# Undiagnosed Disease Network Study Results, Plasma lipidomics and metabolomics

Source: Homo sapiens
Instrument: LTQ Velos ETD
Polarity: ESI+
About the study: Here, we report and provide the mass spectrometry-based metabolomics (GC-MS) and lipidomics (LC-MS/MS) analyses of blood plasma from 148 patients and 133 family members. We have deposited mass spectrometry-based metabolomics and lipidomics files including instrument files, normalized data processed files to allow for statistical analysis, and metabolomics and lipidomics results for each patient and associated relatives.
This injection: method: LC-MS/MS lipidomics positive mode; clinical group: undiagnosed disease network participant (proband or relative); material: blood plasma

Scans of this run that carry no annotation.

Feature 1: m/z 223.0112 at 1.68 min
above 25% of base peak:
85.080	126.136	151.093	161.202	163.030	165.097
below 25%:
91.119	144.946	149.090	182.956	204.112	207.024

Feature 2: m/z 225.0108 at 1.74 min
above 25% of base peak:
167.053	207.170	208.105
below 25%:
105.120	123.094	140.064	143.098	147.164	149.011	165.105	166.093	168.158	183.187	184.016	189.160	198.918	206.144

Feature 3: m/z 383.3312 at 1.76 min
above 25% of base peak:
323.032	325.169	365.320
below 25%:
129.102	157.113	175.171	225.241	245.223	247.170	257.197	285.346	295.333	298.146	301.285	306.852	309.273	321.131	323.900	329.025	339.037	355.381	366.350

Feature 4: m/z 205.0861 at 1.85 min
above 25% of base peak:
149.086
below 25%:
146.954	163.995	164.989	177.902	187.233

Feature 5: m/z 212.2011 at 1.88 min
above 25% of base peak:
86.121	153.148	154.176	194.110
below 25%:
81.079	100.121	107.014	108.137	127.095	138.033	140.135	141.185	142.083	148.173	156.068	180.105	195.117

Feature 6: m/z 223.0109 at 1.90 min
above 25% of base peak:
165.015	205.115
below 25%:
91.056	113.075	122.081	123.147	131.049	135.154	145.114	151.032	159.140	169.107	177.126	187.199	195.241	204.138	206.117	207.163

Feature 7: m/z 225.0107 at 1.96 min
above 25% of base peak:
101.106	115.147	125.110	138.908	151.186	164.125	165.135	166.996	183.073	184.035
below 25%:
152.848	166.087	175.204

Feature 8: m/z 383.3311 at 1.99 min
above 25% of base peak:
323.050	338.955	365.265	366.243
below 25%:
127.108	137.154	145.164	163.214	171.174	177.208	213.202	217.251	239.141	247.258	257.231	269.269	275.099	325.255	339.985	351.126	355.275	357.018

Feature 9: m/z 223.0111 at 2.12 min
above 25% of base peak:
205.220
below 25%:
83.026	121.141	135.083	138.138	147.193	148.962	152.021	159.061	163.135	165.170	166.067	177.083	180.136	181.173	197.016	204.145	207.037

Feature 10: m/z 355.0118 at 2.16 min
above 25% of base peak:
293.003	294.989	308.979	336.973
below 25%:
229.076	239.011	247.055	255.186	273.211	294.104	297.105	299.361	311.067	338.073

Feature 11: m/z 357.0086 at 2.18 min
above 25% of base peak:
295.091	297.082	311.070	339.067
below 25%:
224.899	241.219	267.212	283.233	286.845	294.112	296.084	298.135	299.171	301.009	310.070	312.217	313.129	325.189	337.311	338.193	340.261	348.906

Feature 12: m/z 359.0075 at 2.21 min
above 25% of base peak:
297.132	299.069	312.137	313.134	340.100	341.072	342.289
below 25%:
120.128	164.828	213.097	229.113	239.134	247.235	286.129	295.129	295.978	298.054	301.221	315.178	315.823	316.961	343.029

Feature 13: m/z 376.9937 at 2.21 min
above 25% of base peak:
286.998	330.988	376.994
below 25%:
278.853	316.972

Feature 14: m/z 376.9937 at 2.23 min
above 25% of base peak:
330.936
below 25%:
251.145	295.116	313.148	316.185	317.126	331.963	333.017	341.091	358.444	359.121	360.275	368.663

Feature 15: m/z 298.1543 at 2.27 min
above 25% of base peak:
156.175	198.896	200.000	255.114	265.050	281.943

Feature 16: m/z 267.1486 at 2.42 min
above 25% of base peak:
117.096	209.139	249.211
below 25%:
103.007	111.140	122.874	133.017	151.089	161.174	165.204	169.070	191.016	205.120	207.214	211.196	220.040	221.255	225.249	231.220	235.205	239.258	250.055

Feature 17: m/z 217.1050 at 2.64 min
above 25% of base peak:
155.172	157.976	175.928	181.059	199.168
below 25%:
123.022	130.151	132.126	133.070	141.137	146.040	153.125	159.138	173.124	175.114	189.221	203.096

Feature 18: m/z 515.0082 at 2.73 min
above 25% of base peak:
104.992	186.996	268.999
below 25%:
128.954

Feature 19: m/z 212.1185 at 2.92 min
above 25% of base peak:
123.143	140.103	141.155	153.133	154.119	194.164	195.118
below 25%:
114.122	119.063	124.048	135.101	141.986	151.048	152.104	155.098	176.099	180.169

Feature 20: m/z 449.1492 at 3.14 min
above 25% of base peak:
128.954	337.024	393.086
below 25%:
111.047	164.921	187.933	260.992	264.901	302.689	348.841	350.383	439.696	449.143

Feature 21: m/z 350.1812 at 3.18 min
above 25% of base peak:
101.108	171.043	216.232	218.165	250.311	284.130	292.139	332.215	333.194	348.245
below 25%:
116.153	210.164	222.275	235.164	267.001	268.777	280.095	293.263	304.260	308.304	308.969	340.009

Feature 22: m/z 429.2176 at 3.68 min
above 25% of base peak:
318.925	341.116	371.166	411.224
below 25%:
117.151	133.138	209.092	216.225	261.252	279.224	311.205	343.812	348.031	359.167	366.057	369.262	372.140	385.187	393.310	412.320	413.005	419.841

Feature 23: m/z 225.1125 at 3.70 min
above 25% of base peak:
55.063	81.076	153.049	207.248
below 25%:
105.087	109.052	111.009	113.087	121.005	123.113	135.145	138.998	147.101	153.844	165.112	166.965	169.157	175.045	179.162	181.175	189.124	208.179

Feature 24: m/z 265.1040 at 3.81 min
above 25% of base peak:
100.084
below 25%:
192.138	205.062	206.101	247.288

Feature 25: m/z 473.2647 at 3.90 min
above 25% of base peak:
415.100	417.250	437.268	455.302
below 25%:
199.181	230.928	253.021	331.267	339.269	353.199	357.293	387.878	389.007	401.752	411.017	413.147	427.128	428.747	431.015	446.798	456.161	464.781

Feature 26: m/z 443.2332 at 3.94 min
above 25% of base peak:
425.205	443.236
below 25%:
117.116	216.981	269.120	279.195	307.232	313.040	345.264	358.197	361.105	371.342	379.261	383.453	384.194	385.196	397.231	402.019	407.404	412.908	426.384	434.703

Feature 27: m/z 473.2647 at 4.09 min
above 25% of base peak:
415.174	417.188	455.402
below 25%:
298.226	332.084	341.163	349.338	357.048	361.184	362.920	371.232	373.082	388.651	397.152	412.122	413.336	419.416	429.116	433.045	437.498	454.331	456.245

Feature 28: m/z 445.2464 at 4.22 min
above 25% of base peak:
271.310	387.034	409.253	427.254	429.156
below 25%:
253.135	313.270	329.172	341.049	341.771	359.952	363.063	373.952	385.136	399.344	400.931	402.982	404.044	416.205	417.411	428.125	436.905

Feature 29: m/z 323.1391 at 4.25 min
above 25% of base peak:
128.954	141.816	164.923	184.902	204.940	212.936	238.917	262.899	302.965	323.137

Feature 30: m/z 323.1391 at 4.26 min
above 25% of base peak:
305.367	306.348
below 25%:
167.120	195.193	199.024	213.237	226.256	236.301	241.019	250.285	252.288	259.215	263.188	264.105	265.116	266.078	269.334	279.228	287.317	296.321	304.691	321.092

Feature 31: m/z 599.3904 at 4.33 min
above 25% of base peak:
184.130	216.062	298.139	302.162	385.231	467.329	499.287
below 25%:
159.047	166.086	202.052	242.099	327.248	416.199	424.343	459.252	513.841	539.184	541.140	541.856	546.886	581.167	590.775

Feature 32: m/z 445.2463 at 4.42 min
above 25% of base peak:
95.086	104.926	128.953	200.163	271.205	306.363	341.019	370.140	409.305	427.320
below 25%:
146.108

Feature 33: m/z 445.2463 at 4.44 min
above 25% of base peak:
387.120	409.362	427.291	429.169
below 25%:
237.283	271.281	307.767	313.320	315.295	333.222	335.364	363.142	371.279	375.398	381.441	385.215	386.107	391.358	399.402	401.176	418.960	436.826

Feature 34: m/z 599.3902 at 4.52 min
above 25% of base peak:
184.072	298.120	499.275
below 25%:
166.083	216.131	298.755	302.262	385.242	467.346	500.256	538.998	541.207	563.202	581.287	582.339	590.838

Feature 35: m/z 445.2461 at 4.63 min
above 25% of base peak:
409.431	427.373	428.996
below 25%:
271.181	315.292	333.078	339.291	341.048	358.964	360.074	362.966	381.340	383.285	384.296	385.130	387.077	391.364	399.439	401.194	417.378	426.290	436.825

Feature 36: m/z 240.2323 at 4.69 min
above 25% of base peak:
181.208	222.237
below 25%:
95.072	140.126	141.158	150.197	167.071	169.138	183.210	194.173	195.204	196.153	198.224	199.009	204.206	208.117	212.244	223.234

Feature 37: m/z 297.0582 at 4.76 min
above 25% of base peak:
279.137
below 25%:
116.068	165.178	183.194	209.204	213.206	237.027	247.160	251.299	253.175	254.914	261.176	280.244

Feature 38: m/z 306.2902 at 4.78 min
above 25% of base peak:
124.924	207.117	221.094	247.094	248.194	270.325	271.278	288.022	289.042	289.714
below 25%:
100.046	128.843	145.013	153.124	158.958	194.054	235.231	236.253	250.181	264.275	274.262	287.287

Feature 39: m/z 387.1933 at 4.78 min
above 25% of base peak:
331.131
below 25%:
128.953	159.078	175.016	198.067	224.162	231.079	275.068	278.908	353.982	360.909	369.312	387.196

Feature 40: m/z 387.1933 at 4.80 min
above 25% of base peak:
331.132	369.165
below 25%:
171.047	199.191	207.215	259.142	275.250	281.300	311.007	327.050	329.088	341.386	342.993	343.980	346.889	351.248	353.778	359.329	370.200	378.239

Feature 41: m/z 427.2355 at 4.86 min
above 25% of base peak:
129.118	269.223	368.976	409.269
below 25%:
111.035	287.287	307.333	342.126	343.148	345.011	357.300	363.404	367.153	370.055	381.463	385.213	386.173	391.282	398.268	399.364	410.402	418.922

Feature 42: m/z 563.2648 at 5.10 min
above 25% of base peak:
487.441	503.178	504.330	505.334	507.293	519.082	545.395
below 25%:
144.981	184.194	305.176	446.025	469.434	506.172	517.537	520.055	527.415	536.136	536.767	544.647	546.321	551.827	555.206

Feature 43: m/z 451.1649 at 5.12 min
above 25% of base peak:
387.183	395.123	433.155
below 25%:
331.185	377.107	394.343	410.189	432.506

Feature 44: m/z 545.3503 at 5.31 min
above 25% of base peak:
323.211	460.277	485.101	487.205	501.227	527.427
below 25%:
302.932	305.257	345.119	375.310	377.252	433.213	479.334	482.992	486.047	489.325	504.329	507.948	509.004	517.332	526.512	528.345

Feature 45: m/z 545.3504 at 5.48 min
above 25% of base peak:
487.079	527.274
below 25%:
184.180	228.224	278.197	345.281	357.207	371.305	377.298	387.113	445.380	460.123	460.842	463.184	470.249	485.237	486.135	500.065	501.214	504.081	519.077	528.260

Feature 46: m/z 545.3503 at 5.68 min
above 25% of base peak:
184.102	345.124	375.117	485.107	486.890	501.111	509.307	526.456	527.335	528.121
below 25%:
252.736	357.191	415.316	459.265	463.297	487.666	489.074	503.190	513.320	519.304	520.287	535.797

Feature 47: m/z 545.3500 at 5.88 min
above 25% of base peak:
184.096	485.193	487.153	526.233	527.343	545.347
below 25%:
185.183	186.113	263.239	266.991	321.336	335.236	345.290	361.113	375.335	387.123	417.311	420.950	500.366	503.067	518.840	528.167

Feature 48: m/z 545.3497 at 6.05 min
above 25% of base peak:
487.264	526.405	527.389
below 25%:
184.027	184.954	186.141	345.114	348.849	357.178	391.198	405.897	463.157	471.404	473.549	483.188	485.185	486.191	501.063	503.309	517.262	524.480	528.430

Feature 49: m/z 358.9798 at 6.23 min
above 25% of base peak:
116.030
below 25%:
87.992	284.025	327.013	358.979

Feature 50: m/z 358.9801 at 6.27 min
above 25% of base peak:
207.228	212.034	229.908	272.091	283.164	298.282	299.266	303.276	340.705	341.420	342.250
below 25%:
88.033	165.164	187.220	256.052	261.276	271.291	295.278	297.273	300.223	315.091	329.774

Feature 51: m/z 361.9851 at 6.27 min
above 25% of base peak:
116.053
below 25%:
117.056	118.049	213.961	229.973	231.971	241.967	285.034	361.981

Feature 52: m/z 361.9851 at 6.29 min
above 25% of base peak:
116.031
below 25%:
88.038	116.894	118.026	286.051	329.109

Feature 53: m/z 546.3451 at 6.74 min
above 25% of base peak:
184.033	527.360	528.341
below 25%:
185.046	186.037	526.576

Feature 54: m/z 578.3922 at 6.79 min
above 25% of base peak:
104.107	184.073
below 25%:
102.853	160.796	183.029	192.149	223.954	230.133	231.137	358.665	468.229	479.768	509.124	509.182	519.182	520.338	523.094	550.976	560.296

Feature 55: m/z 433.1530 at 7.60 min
above 25% of base peak:
279.158	321.060	335.211	377.111
below 25%:
159.073	215.153	223.075	245.028	271.253	415.404

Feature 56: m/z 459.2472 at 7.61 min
above 25% of base peak:
146.924	313.239	415.165	441.401
below 25%:
314.327	335.195	385.174	399.385	401.238	403.161	415.946	423.384	442.331	450.410

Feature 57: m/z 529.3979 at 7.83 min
above 25% of base peak:
104.107	184.074
below 25%:
105.110	185.077	347.336	512.393

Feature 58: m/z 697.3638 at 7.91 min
above 25% of base peak:
637.238	659.302	660.420
below 25%:
311.245	531.325	555.699	556.491	573.245	582.710	599.171	611.429	615.221	638.342	639.433	653.569	661.387	679.468	680.519	686.223	688.462

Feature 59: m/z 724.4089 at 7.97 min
above 25% of base peak:
432.838	476.419	517.424	574.416	617.885	621.233	706.434	707.497
below 25%:
184.094	375.705	398.211	426.241	571.495	623.288	637.354	639.425	665.538	666.450	667.369	674.975	690.578	694.397

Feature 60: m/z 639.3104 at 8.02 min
above 25% of base peak:
527.187	583.249
below 25%:
337.024	338.027	339.030	393.087	394.090	395.092	471.122	526.184	582.247	639.312
